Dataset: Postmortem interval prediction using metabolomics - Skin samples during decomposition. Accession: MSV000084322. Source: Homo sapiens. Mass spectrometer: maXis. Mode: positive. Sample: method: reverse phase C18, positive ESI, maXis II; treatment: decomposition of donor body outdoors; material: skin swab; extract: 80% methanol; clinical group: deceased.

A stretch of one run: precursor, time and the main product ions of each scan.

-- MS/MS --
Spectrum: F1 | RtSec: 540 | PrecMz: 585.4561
Ion m/z;Relative
411.364;1.000
412.365;0.820
583.437;0.513
397.325;0.220
177.055;0.206
301.127;0.180
398.355;0.176
585.456;0.176
397.354;0.170
295.210;0.162

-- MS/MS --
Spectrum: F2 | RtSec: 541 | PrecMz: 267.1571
Ion m/z;Relative
267.153;1.000
168.120;0.112
249.144;0.075
240.130;0.072

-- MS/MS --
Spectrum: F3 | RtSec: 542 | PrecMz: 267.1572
Ion m/z;Relative
267.156;1.000
249.146;0.158
265.139;0.151
175.113;0.146
249.117;0.131
235.253;0.111
210.195;0.103
251.209;0.098

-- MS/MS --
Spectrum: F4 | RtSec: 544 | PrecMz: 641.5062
Ion m/z;Relative
641.513;1.000
639.541;0.165
387.198;0.123
337.108;0.121
577.344;0.109
639.487;0.106
639.434;0.104
311.198;0.100
330.983;0.097
109.101;0.094

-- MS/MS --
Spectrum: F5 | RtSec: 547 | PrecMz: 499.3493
Ion m/z;Relative
496.397;1.000
497.285;0.912
195.135;0.670
391.788;0.631
316.279;0.621
128.091;0.563
369.272;0.534
97.063;0.505
101.066;0.495
497.387;0.495

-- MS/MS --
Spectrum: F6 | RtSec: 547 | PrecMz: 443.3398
Ion m/z;Relative
443.337;1.000
441.258;0.128
158.109;0.121
441.367;0.121
190.117;0.119
441.303;0.113
147.103;0.102
175.056;0.096
277.037;0.094
213.028;0.087

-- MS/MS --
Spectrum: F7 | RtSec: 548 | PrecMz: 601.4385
Ion m/z;Relative
317.170;1.000
601.443;0.608
411.359;0.385
412.356;0.150
318.182;0.131
598.459;0.091
124.086;0.079
413.373;0.066
599.458;0.061
319.211;0.048

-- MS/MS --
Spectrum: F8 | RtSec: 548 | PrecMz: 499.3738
Ion m/z;Relative
499.372;1.000
215.102;0.238
279.217;0.076
190.170;0.074
227.197;0.067
497.212;0.066
299.244;0.063
216.106;0.060
233.064;0.060
398.132;0.055

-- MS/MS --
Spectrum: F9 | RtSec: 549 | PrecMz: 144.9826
Ion m/z;Relative
144.980;1.000
121.964;0.951
103.958;0.378
122.970;0.192
125.973;0.189
99.060;0.178
122.953;0.030

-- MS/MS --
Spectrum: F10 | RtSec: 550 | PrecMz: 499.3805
Ion m/z;Relative
499.380;1.000
233.074;0.246
139.112;0.226
365.781;0.200
215.094;0.180
217.123;0.174
497.452;0.174
465.370;0.168
327.268;0.162
497.272;0.148

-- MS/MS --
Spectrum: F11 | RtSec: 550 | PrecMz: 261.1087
Ion m/z;Relative
261.109;1.000
165.115;0.047

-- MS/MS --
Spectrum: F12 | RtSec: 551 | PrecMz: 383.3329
Ion m/z;Relative
383.328;1.000
381.347;0.206
175.109;0.177
189.127;0.168
97.097;0.163
381.221;0.148
143.085;0.146
173.103;0.141
151.101;0.125
214.144;0.112

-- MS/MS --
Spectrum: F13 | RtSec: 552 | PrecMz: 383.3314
Ion m/z;Relative
383.327;1.000
161.096;0.165
124.085;0.149
204.994;0.123
171.116;0.121
381.235;0.121
149.130;0.112
163.111;0.105
98.074;0.103
189.168;0.096

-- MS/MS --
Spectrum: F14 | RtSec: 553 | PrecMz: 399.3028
Ion m/z;Relative
151.151;1.000
271.161;0.798
397.339;0.685
98.102;0.651
113.093;0.651
93.070;0.629
163.068;0.607
163.153;0.607
161.100;0.595
251.269;0.517

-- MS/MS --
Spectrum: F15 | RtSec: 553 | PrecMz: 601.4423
Ion m/z;Relative
317.171;1.000
601.451;0.700
319.181;0.615
412.365;0.392
411.333;0.372
411.362;0.288
317.117;0.208
262.191;0.157
599.441;0.136
599.476;0.131

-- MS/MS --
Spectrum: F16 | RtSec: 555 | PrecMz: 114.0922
Ion m/z;Relative
114.092;1.000
113.076;0.246
114.035;0.120

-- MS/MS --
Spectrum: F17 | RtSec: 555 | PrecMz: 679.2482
Ion m/z;Relative
365.136;1.000
337.107;0.476
366.136;0.235
677.450;0.087
338.103;0.084
338.112;0.082
676.481;0.063
677.494;0.053
284.267;0.044
283.273;0.042

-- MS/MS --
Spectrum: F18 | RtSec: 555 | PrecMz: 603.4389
Ion m/z;Relative
319.187;1.000
603.447;0.601
320.196;0.218
319.146;0.179
601.433;0.138
317.167;0.121
365.142;0.097
601.391;0.067
136.847;0.059
245.102;0.054

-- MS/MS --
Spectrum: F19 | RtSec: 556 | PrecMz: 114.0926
Ion m/z;Relative
114.093;1.000
114.129;0.154
113.077;0.120
114.055;0.095

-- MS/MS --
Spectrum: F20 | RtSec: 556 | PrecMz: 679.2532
Ion m/z;Relative
365.134;1.000
337.104;0.690
366.136;0.228
338.090;0.087
337.050;0.083
338.111;0.074
677.513;0.067
677.537;0.063
366.089;0.061
337.271;0.053

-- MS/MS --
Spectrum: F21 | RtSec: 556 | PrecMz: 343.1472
Ion m/z;Relative
163.078;1.000
341.273;0.355
243.116;0.290
105.040;0.249
165.069;0.233
174.106;0.208
163.005;0.135
307.187;0.114
164.099;0.049

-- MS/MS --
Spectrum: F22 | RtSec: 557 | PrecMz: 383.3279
Ion m/z;Relative
383.324;1.000
177.170;0.212
95.089;0.193
363.351;0.166
301.297;0.156
173.127;0.153
381.358;0.153
97.102;0.147
229.204;0.132
340.336;0.132

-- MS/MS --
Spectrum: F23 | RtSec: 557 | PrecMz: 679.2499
Ion m/z;Relative
365.135;1.000
337.103;0.316
366.136;0.295
338.112;0.113
365.078;0.095
677.501;0.057
367.147;0.044
392.245;0.039
676.529;0.034
676.499;0.030

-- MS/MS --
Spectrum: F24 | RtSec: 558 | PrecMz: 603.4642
Ion m/z;Relative
319.183;1.000
603.465;0.847
320.199;0.246
318.819;0.208
365.103;0.187
477.340;0.165
248.234;0.153
320.149;0.153
129.103;0.151
365.154;0.149

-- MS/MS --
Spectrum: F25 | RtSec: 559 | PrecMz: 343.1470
Ion m/z;Relative
163.077;1.000
105.035;0.276
278.980;0.097
164.047;0.090
341.243;0.077
318.140;0.042
341.272;0.029

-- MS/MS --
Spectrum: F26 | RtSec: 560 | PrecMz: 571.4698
Ion m/z;Relative
411.360;1.000
412.370;0.192
412.351;0.179
261.140;0.173
261.110;0.126
411.272;0.125
550.567;0.091
253.192;0.086
411.241;0.080
163.122;0.077

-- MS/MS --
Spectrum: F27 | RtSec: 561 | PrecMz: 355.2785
Ion m/z;Relative
355.283;1.000
97.088;0.108
252.082;0.081
261.222;0.071
277.264;0.062
353.218;0.047
139.149;0.035

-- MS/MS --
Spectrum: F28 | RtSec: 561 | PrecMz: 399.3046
Ion m/z;Relative
399.310;1.000
397.346;0.169
193.132;0.115
177.161;0.107
213.149;0.105
227.164;0.101
163.119;0.089
257.095;0.087
381.291;0.081
101.096;0.074

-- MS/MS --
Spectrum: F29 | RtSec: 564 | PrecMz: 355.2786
Ion m/z;Relative
337.183;1.000
177.085;0.944
239.064;0.907
353.214;0.796
240.063;0.778
185.894;0.759

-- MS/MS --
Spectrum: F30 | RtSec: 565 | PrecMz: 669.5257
Ion m/z;Relative
669.527;1.000
667.522;0.076
667.476;0.062
367.209;0.050
366.144;0.049
386.210;0.048
447.318;0.048
413.285;0.046
233.062;0.045
387.251;0.044

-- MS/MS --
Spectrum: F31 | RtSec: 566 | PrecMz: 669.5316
Ion m/z;Relative
667.510;1.000
95.083;0.534
666.529;0.427
401.220;0.363
667.565;0.343
600.441;0.324
225.141;0.319
108.041;0.299
496.384;0.289
173.125;0.270

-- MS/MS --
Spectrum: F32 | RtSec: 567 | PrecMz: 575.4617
Ion m/z;Relative
575.468;1.000
573.383;0.262
337.106;0.259
319.211;0.248
573.445;0.214
175.135;0.183
151.110;0.180
319.238;0.177
277.189;0.172
299.253;0.166

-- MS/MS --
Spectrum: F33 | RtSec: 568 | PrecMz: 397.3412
Ion m/z;Relative
397.341;1.000
395.367;0.494
337.104;0.344
159.111;0.276
283.251;0.174
277.208;0.169
137.120;0.162
338.097;0.157
183.107;0.155
188.146;0.150

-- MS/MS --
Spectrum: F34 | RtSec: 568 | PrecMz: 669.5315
Ion m/z;Relative
669.525;1.000
667.495;0.076
153.135;0.040
667.543;0.040
666.489;0.039
469.363;0.038
323.202;0.036
439.150;0.033
278.929;0.032
151.103;0.030

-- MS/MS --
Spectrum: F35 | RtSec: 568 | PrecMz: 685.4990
Ion m/z;Relative
401.224;1.000
402.228;0.662
682.550;0.603
683.501;0.432
683.459;0.368
403.239;0.359
683.534;0.347
682.501;0.279
307.254;0.262
628.214;0.247

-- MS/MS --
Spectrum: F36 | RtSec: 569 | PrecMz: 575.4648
Ion m/z;Relative
575.469;1.000
319.230;0.140
573.413;0.117
531.444;0.082
319.197;0.077
573.535;0.073
188.111;0.069
335.190;0.065
337.030;0.062
189.119;0.059

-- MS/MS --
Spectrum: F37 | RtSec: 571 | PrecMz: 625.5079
Ion m/z;Relative
625.505;1.000
323.296;0.127
623.466;0.114
411.365;0.100
324.300;0.085
623.406;0.073
622.013;0.070
623.515;0.066
295.179;0.053
255.165;0.052

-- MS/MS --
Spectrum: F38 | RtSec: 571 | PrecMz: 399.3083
Ion m/z;Relative
399.306;1.000
397.325;0.177
97.073;0.170
356.213;0.140
199.068;0.134
95.086;0.131
339.351;0.112
175.099;0.093
397.356;0.091
343.199;0.084

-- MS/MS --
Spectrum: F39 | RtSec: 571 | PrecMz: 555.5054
Ion m/z;Relative
299.260;1.000
97.103;0.643
281.249;0.486
111.120;0.387
173.117;0.333
282.248;0.297
300.267;0.289
133.099;0.275
263.241;0.275
413.369;0.269

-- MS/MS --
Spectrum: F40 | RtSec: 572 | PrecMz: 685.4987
Ion m/z;Relative
401.231;1.000
685.496;0.627
683.484;0.276
682.580;0.210
402.245;0.144
683.535;0.133
682.512;0.113
411.364;0.104
402.209;0.099
371.248;0.087

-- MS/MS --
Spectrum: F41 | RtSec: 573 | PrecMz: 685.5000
Ion m/z;Relative
401.230;1.000
685.507;0.924
402.235;0.263
682.546;0.211
683.559;0.190
403.250;0.165
309.288;0.118
683.490;0.114
411.360;0.104
124.076;0.093

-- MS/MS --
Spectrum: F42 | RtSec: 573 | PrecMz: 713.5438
Ion m/z;Relative
713.552;1.000
175.133;0.398
233.172;0.243
117.088;0.163
711.573;0.137
563.376;0.103
115.079;0.101
711.523;0.098
506.315;0.098
710.546;0.098

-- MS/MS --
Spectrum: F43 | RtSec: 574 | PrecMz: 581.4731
Ion m/z;Relative
581.470;1.000
281.244;0.104
263.236;0.087
173.118;0.079
299.252;0.073
281.181;0.070
578.513;0.061
337.114;0.061
383.309;0.057
300.273;0.049

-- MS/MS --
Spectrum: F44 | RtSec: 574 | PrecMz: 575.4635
Ion m/z;Relative
575.463;1.000
261.112;0.281
227.204;0.224
319.225;0.212
337.108;0.194
195.113;0.132
227.180;0.130
365.157;0.128
320.227;0.126
263.243;0.108

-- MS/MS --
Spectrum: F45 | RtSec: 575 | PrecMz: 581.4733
Ion m/z;Relative
581.473;1.000
579.461;0.115
411.366;0.076
95.088;0.060
578.350;0.047
563.496;0.035
149.101;0.030
395.352;0.030
413.379;0.030
323.264;0.029

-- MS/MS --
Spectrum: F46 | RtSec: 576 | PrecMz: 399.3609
Ion m/z;Relative
399.362;1.000
397.381;0.222
109.104;0.134
383.350;0.110
215.183;0.097
178.111;0.094
81.074;0.092
107.085;0.088
211.241;0.080
111.116;0.079

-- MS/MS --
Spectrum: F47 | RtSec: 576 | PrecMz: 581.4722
Ion m/z;Relative
581.476;1.000
411.368;0.148
395.368;0.074
413.378;0.067
412.326;0.051
579.433;0.048
579.536;0.045
386.379;0.033
546.491;0.033
235.100;0.031

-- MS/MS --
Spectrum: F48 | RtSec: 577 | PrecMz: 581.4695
Ion m/z;Relative
581.475;1.000
411.361;0.116
411.334;0.101
173.129;0.064
262.237;0.058
189.115;0.054
412.360;0.054
563.511;0.049
121.068;0.043
207.164;0.042

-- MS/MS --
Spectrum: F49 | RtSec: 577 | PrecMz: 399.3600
Ion m/z;Relative
399.364;1.000
303.258;0.384
397.373;0.384
217.192;0.375
109.107;0.343
135.109;0.287
177.123;0.282
303.228;0.264
263.194;0.227
151.137;0.222

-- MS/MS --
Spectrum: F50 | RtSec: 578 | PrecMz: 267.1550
Ion m/z;Relative
153.217;1.000

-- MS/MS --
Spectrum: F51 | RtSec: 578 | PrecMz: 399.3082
Ion m/z;Relative
399.306;1.000
246.137;0.088
397.323;0.079

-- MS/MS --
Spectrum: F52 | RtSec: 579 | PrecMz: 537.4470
Ion m/z;Relative
537.448;1.000
535.447;0.183
520.432;0.098
282.286;0.092
269.229;0.086
99.049;0.082
228.194;0.074
369.341;0.074
535.301;0.074
503.482;0.063

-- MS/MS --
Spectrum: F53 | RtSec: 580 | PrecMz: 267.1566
Ion m/z;Relative
267.156;1.000
197.120;0.221

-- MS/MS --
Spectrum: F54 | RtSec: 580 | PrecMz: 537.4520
Ion m/z;Relative
537.451;1.000
489.824;0.074
520.549;0.072
381.778;0.063
535.289;0.062
518.482;0.061
283.267;0.058
478.415;0.058
523.267;0.058
265.257;0.057

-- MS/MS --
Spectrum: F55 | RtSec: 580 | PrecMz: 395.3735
Ion m/z;Relative
159.117;1.000
239.270;0.691
159.089;0.600
393.237;0.600
173.131;0.582
261.233;0.573
118.091;0.509
287.262;0.473
338.079;0.418
377.324;0.409

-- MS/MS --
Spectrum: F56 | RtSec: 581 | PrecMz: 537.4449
Ion m/z;Relative
537.443;1.000
300.284;0.058
207.129;0.046
282.269;0.041
124.090;0.040
179.152;0.039
535.372;0.038
381.783;0.036
411.302;0.034
415.440;0.029

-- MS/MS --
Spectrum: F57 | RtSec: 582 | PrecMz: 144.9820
Ion m/z;Relative
121.965;1.000
144.981;0.858
103.958;0.124
121.918;0.096
119.982;0.048
122.967;0.030

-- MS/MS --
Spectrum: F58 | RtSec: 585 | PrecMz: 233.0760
Ion m/z;Relative
233.079;1.000
127.013;0.047

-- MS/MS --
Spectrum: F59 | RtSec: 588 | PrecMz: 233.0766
Ion m/z;Relative
233.078;1.000
155.116;0.229

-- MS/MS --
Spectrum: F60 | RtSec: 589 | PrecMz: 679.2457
Ion m/z;Relative
365.132;1.000
337.105;0.414
366.139;0.267
338.107;0.050
677.514;0.043
677.644;0.034
338.246;0.034
676.511;0.028
157.108;0.026
338.073;0.025

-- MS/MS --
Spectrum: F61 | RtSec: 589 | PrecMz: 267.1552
Ion m/z;Relative
198.958;1.000
155.102;0.966
88.079;0.914
248.165;0.431

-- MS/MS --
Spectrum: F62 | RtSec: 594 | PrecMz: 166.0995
Ion m/z;Relative
166.096;1.000
125.084;0.266
124.091;0.264
124.073;0.160
137.100;0.115

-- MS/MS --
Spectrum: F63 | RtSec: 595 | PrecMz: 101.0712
Ion m/z;Relative
101.069;1.000
101.040;0.223

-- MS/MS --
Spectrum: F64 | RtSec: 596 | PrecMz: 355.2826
Ion m/z;Relative
219.069;1.000
226.953;0.947
311.187;0.858
230.147;0.822
217.084;0.714
230.117;0.679
274.023;0.536
353.215;0.536
313.081;0.518
312.078;0.482

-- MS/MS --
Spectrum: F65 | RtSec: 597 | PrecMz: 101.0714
Ion m/z;Relative
101.068;1.000
100.506;0.194

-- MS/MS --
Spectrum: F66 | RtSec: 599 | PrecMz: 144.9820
Ion m/z;Relative
121.966;1.000
144.980;0.878
103.955;0.181
133.979;0.160
104.010;0.123
132.965;0.123
102.972;0.117
131.963;0.114
132.923;0.112
84.965;0.104

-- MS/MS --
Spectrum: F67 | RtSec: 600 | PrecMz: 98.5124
Ion m/z;Relative
98.512;1.000
98.070;0.375
